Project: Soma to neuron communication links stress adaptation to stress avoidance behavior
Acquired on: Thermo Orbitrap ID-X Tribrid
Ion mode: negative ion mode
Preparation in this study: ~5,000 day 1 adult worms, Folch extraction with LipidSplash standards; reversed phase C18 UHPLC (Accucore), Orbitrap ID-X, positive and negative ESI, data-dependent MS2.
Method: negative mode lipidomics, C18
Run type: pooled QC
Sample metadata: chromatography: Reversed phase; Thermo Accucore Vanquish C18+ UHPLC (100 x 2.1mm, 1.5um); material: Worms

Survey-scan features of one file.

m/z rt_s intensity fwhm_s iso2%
390.312 565 4.4e4 20 -
693.473 566 3.6e5 11 -
742.502 566 9.1e4 8 -
415.306 566 5.2e4 143 -
834.528 568 8.1e4 6 -
745.502 568 6.5e4 9 -
401.290 568 5.2e4 32 -
724.491 569 3.7e5 9 -
485.457 569 3.3e5 8 -
697.481 569 1.6e5 8 -
397.259 569 6.7e4 99 -
545.333 569 6.2e4 78 -
453.358 569 5.5e4 55 -
850.559 571 2.6e5 14 -
864.619 571 1.5e5 9 -
864.519 571 1.3e5 12 -
659.466 571 8.2e4 9 -
599.446 571 7.0e4 6 -
864.646 571 5.4e4 11 -
810.528 572 1.1e5 11 -
566.479 572 8.1e4 9 -
442.390 574 1.2e5 6 -
791.486 574 9.7e4 8 -
740.524 574 8.4e4 14 -
469.280 574 5.1e4 12 -
648.461 575 2.7e5 8 -
946.577 575 2.6e5 23 20
366.337 575 1.7e5 9 -
297.207 575 9.1e4 335 -
483.332 575 5.5e4 174 -
867.550 575 5.4e4 26 -
399.311 575 4.5e4 27 -
772.512 577 2.7e5 9 33
339.217 577 4.6e4 37 -
573.291 577 4.5e4 27 -
273.978 577 4.3e4 23 -
381.373 578 6.3e4 69 -
761.581 580 1.9e5 9 -
420.232 580 4.6e4 84 -
764.544 581 3.7e5 11 11
792.517 581 3.7e5 8 -
760.512 581 1.7e5 9 -
685.480 581 1.0e5 6 -
935.581 581 5.0e4 8 -
382.340 581 4.7e4 8 -
739.539 583 3.5e5 8 -
459.260 583 1.5e5 449 -
884.562 583 9.3e4 11 -
795.517 585 1.1e5 6 -
788.544 585 5.3e4 8 -
416.237 585 4.8e4 26 -
469.317 585 4.7e4 24 -
511.364 585 4.6e4 17 -
735.497 588 1.1e5 12 -
806.534 588 5.4e4 12 -
477.306 588 5.1e4 79 -
752.523 589 1.7e5 11 -
922.578 589 1.6e5 11 -
878.590 589 1.5e5 12 -
367.176 589 5.6e4 30 -
563.271 589 5.0e4 20 -
439.306 589 4.6e4 53 -
764.523 591 1.3e5 9 -
755.486 591 7.9e4 9 -
403.161 591 7.0e4 349 -
521.260 591 4.9e4 37 -
491.213 591 4.8e4 21 -
742.537 592 6.6e4 6 -
575.271 592 4.5e4 18 -
455.374 592 4.3e4 47 -
972.593 594 1.5e5 12 -
700.323 594 1.4e5 15 -
828.575 595 3.3e5 11 -
643.515 595 1.3e5 9 -
345.119 595 4.8e4 15 -
349.186 595 4.8e4 29 -
739.478 597 1.4e5 8 -
577.286 597 4.9e4 26 -
465.234 597 4.9e4 24 -
790.560 598 2.9e5 9 -
788.523 598 1.6e5 8 -
897.547 598 1.0e5 8 -
258.143 598 4.5e4 64 -
686.476 600 2.3e5 9 -
796.548 600 5.5e4 12 -
810.528 601 1.0e5 17 -
311.113 601 5.4e4 203 -
766.538 603 1.7e5 8 -
761.580 603 1.3e5 8 -
730.502 603 1.2e5 8 -
884.561 603 9.0e4 9 -
723.496 603 9.0e4 12 -
471.260 603 8.8e4 375 -
427.270 603 7.5e4 107 -
391.233 603 6.2e4 325 -
409.296 603 5.0e4 196 -
395.192 603 4.6e4 27 -
577.323 603 4.5e4 9 -
818.494 604 1.8e5 9 -
535.276 604 1.3e5 427 -
